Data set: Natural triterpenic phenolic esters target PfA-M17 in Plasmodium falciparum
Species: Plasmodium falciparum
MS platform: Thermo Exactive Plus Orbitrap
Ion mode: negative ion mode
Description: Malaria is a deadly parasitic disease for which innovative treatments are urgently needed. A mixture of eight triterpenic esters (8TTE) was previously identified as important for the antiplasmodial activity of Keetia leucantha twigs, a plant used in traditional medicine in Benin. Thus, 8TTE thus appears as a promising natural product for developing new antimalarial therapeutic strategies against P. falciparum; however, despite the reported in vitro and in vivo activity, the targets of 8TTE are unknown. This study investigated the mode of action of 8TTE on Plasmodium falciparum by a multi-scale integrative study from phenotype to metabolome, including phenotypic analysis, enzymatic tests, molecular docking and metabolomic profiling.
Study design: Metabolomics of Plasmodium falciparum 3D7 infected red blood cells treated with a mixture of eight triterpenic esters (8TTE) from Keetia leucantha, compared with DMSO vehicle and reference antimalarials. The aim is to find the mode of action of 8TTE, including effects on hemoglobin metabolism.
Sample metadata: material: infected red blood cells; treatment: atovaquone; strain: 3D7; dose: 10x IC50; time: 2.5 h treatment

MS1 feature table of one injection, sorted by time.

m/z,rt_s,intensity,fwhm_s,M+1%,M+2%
92.928,458,6.9e5,15,-,-
201.101,458,6.2e5,5,5,-
94.925,458,4.7e5,5,-,-
272.088,460,9.4e5,5,11,-
87.045,461,4.5e6,8,-,-
326.064,461,8.1e5,5,11,29
87.045,462,3.7e6,4,-,-
268.982,462,1.9e6,5,4,3
319.043,462,5.9e5,5,10,-
228.964,463,7.0e5,5,3,30
343.019,463,2.8e6,4,6,2
206.982,463,2.1e6,5,3,33
172.009,463,1.9e6,5,-,-
146.045,464,1.1e6,2,-,-
229.011,467,2.4e6,5,5,1
89.024,467,3.1e6,2,3,-
87.045,469,3.7e6,4,-,-
96.969,469,2.9e6,8,-,-
290.087,469,7.8e5,7,11,-
87.045,472,3.7e6,3,-,-
125.001,472,2.1e6,4,4,35
87.045,473,3.2e6,2,-,-
157.025,473,1.9e6,2,-,-
195.810,474,8.5e5,5,-,-
233.077,474,9.6e5,5,8,-
87.045,475,3.7e6,2,-,-
113.035,475,2.2e6,2,5,-
96.969,475,2.1e6,2,-,-
203.067,476,5.5e5,5,9,-
260.153,476,3.2e6,18,14,1
87.045,477,3.7e6,2,-,-
158.028,477,1.2e6,5,2,-
87.045,478,3.8e6,2,-,-
113.035,478,2.0e6,3,-,-
128.035,479,2.0e6,2,-,-
197.807,481,3.1e6,4,2,46
195.810,481,2.6e6,4,2,-
132.946,481,2.0e6,42,-,-
141.016,481,1.9e6,2,-,-
194.946,481,7.7e5,7,-,-
289.032,481,7.4e5,13,9,-
134.943,481,6.5e5,26,-,-
164.011,482,4.3e6,2,6,37
229.011,482,1.6e6,13,6,-
204.091,482,1.0e6,37,-,-
122.975,482,8.2e5,11,-,-
155.001,482,2.9e6,13,3,4
129.038,483,4.2e6,2,2,-
144.030,483,4.2e6,5,7,1
110.985,483,3.3e6,2,-,-
126.019,483,2.5e6,5,5,8
129.038,484,4.3e6,5,2,-
211.001,485,1.5e6,8,6,-
134.894,485,1.3e6,10,-,-
246.977,485,1.2e6,7,6,30
370.009,485,9.3e5,8,-,-
119.035,485,8.3e5,108,-,-
334.032,485,2.6e6,7,12,2
240.027,485,9.9e5,5,6,-
259.022,488,2.8e6,15,8,-
146.961,488,2.5e6,8,1,38
222.977,488,1.7e6,6,2,-
168.943,488,1.1e6,10,-,-
208.961,488,9.3e5,8,-,-
154.992,488,6.0e5,10,-,-
192.988,488,5.7e5,9,-,-
287.051,489,1.3e6,5,10,-
321.230,491,6.5e5,31,17,-
265.168,491,6.5e5,54,-,-
134.894,492,1.0e6,31,-,-
322.044,492,9.1e5,7,10,-
286.152,492,4.9e5,53,-,-
267.065,493,2.3e6,13,9,5
171.006,493,1.4e6,14,4,-
103.040,494,2.5e6,8,-,-
284.155,497,7.7e5,55,14,-
195.042,498,1.8e6,64,-,-
249.054,498,6.9e5,5,9,6
216.092,499,2.9e6,43,-,-
218.089,499,1.9e6,24,-,-
116.972,499,1.6e6,31,-,-
92.928,499,1.5e6,53,-,-
94.925,499,9.8e5,49,-,-
103.040,499,2.6e6,2,-,-
229.011,502,7.0e5,21,6,-
252.173,502,4.7e5,52,-,-
89.024,503,3.9e6,6,-,-
283.069,505,1.2e6,7,12,34
265.049,505,7.2e5,6,9,-
103.040,505,2.6e6,4,-,-
184.001,505,1.3e6,10,4,-
203.082,507,4.2e6,6,12,-
239.059,507,1.1e6,5,12,34
218.089,508,1.7e6,20,-,-
96.969,509,4.5e6,9,-,-
116.893,510,2.0e6,5,-,-
114.895,510,1.6e6,6,-,-
118.890,510,5.4e5,6,-,-
217.082,512,2.6e6,7,9,-
253.059,512,1.1e6,7,10,32
217.002,512,1.0e6,29,-,-
215.032,512,4.5e5,12,6,-
103.040,514,3.2e6,4,-,-
168.990,514,1.3e6,4,-,-
103.040,516,3.2e6,4,-,-
328.058,516,1.4e6,8,12,5
197.039,516,6.2e5,64,-,-
404.052,517,5.2e5,8,12,-
89.024,518,3.4e6,8,-,-
211.074,518,2.3e6,60,-,-
168.990,519,4.6e6,4,-,-
103.040,520,3.9e6,8,-,-
322.044,520,9.7e5,10,10,-
103.040,521,3.6e6,2,-,-
160.061,521,1.6e6,7,7,-
259.022,521,8.3e5,17,-,-
213.071,524,7.9e5,60,-,-
146.983,524,4.6e5,54,-,-
226.949,524,5.2e5,27,-,-
103.040,526,3.9e6,2,-,-
89.024,529,2.8e6,26,-,-
194.095,529,2.0e6,49,-,-
116.972,529,1.8e6,30,3,37
154.928,529,1.2e6,59,-,-
160.998,529,1.0e6,36,5,34
196.092,529,7.1e5,48,11,-
103.040,531,4.4e6,4,-,-
267.065,531,5.1e5,9,-,-
103.040,533,4.5e6,7,-,-
217.002,534,1.5e6,23,-,-
171.027,535,8.7e5,65,-,-
103.040,536,4.4e6,3,-,-
273.037,539,5.3e5,14,8,-
103.040,539,4.4e6,7,-,-
153.016,541,8.8e5,8,5,-
130.051,542,3.0e6,3,-,-
250.993,542,6.2e5,27,6,-
198.051,543,8.6e5,6,12,-
103.040,543,4.4e6,4,-,-
130.051,543,4.0e6,2,5,-
88.040,543,5.8e5,7,-,-
103.040,545,4.1e6,2,-,-
130.051,546,3.1e6,3,-,-
146.966,548,4.4e6,2,-,-
119.947,548,9.0e5,10,-,-
97.965,549,1.0e6,8,-,-
181.947,549,4.5e5,10,-,-
143.991,549,2.2e6,8,2,-
124.984,549,1.5e6,5,-,-
188.017,549,1.0e6,9,5,-
155.009,550,2.4e6,2,-,-
111.020,554,9.1e5,6,4,-
219.087,557,1.9e6,40,10,-
159.066,557,8.4e5,51,-,-
127.001,558,1.3e6,59,-,-
308.124,558,2.0e6,8,15,-
89.024,558,1.9e6,5,-,-
156.990,558,1.2e6,56,-,-
219.087,559,1.9e6,15,-,-
121.031,561,5.9e5,61,-,-
181.009,561,1.1e6,20,5,-
174.956,561,6.2e5,98,-,-
178.972,562,1.7e6,17,-,-
155.032,562,6.8e5,22,6,-
169.048,562,1.1e6,22,-,-
87.008,563,2.6e6,9,-,-
89.024,564,1.8e6,4,-,-
110.975,564,6.9e5,7,-,-
116.928,564,6.0e5,85,-,-
115.040,564,1.3e6,10,-,-
267.065,564,7.7e5,8,8,-
197.042,564,4.6e5,10,9,-
96.969,567,3.5e6,3,-,-
217.107,567,7.9e5,58,-,-
113.022,567,5.0e5,20,-,-
218.139,567,4.3e6,48,11,-
223.019,567,3.0e6,53,7,-
185.043,567,2.7e6,23,7,1
217.002,567,2.2e6,33,-,-
178.972,567,1.6e6,5,-,-
201.025,567,9.9e5,59,-,-
99.006,567,9.4e5,19,-,-
155.001,567,9.2e5,53,-,-
89.024,568,1.6e6,4,-,-
158.118,569,3.5e6,24,9,-
200.165,569,2.7e6,18,-,-
169.011,571,2.4e6,10,5,-
144.967,571,4.5e5,8,-,-
214.181,572,4.5e6,11,-,-
217.002,572,1.9e6,6,-,-
540.052,578,2.2e6,8,16,3
993.653,578,2.0e6,7,77,-
601.077,578,5.8e5,7,40,-
218.139,580,2.6e6,4,-,-
218.139,583,2.8e6,4,-,-
364.118,586,7.9e5,7,13,5
217.002,587,2.2e6,9,-,-
223.019,587,1.9e6,5,-,-
201.025,589,1.1e6,14,-,-
217.002,590,2.4e6,5,-,-
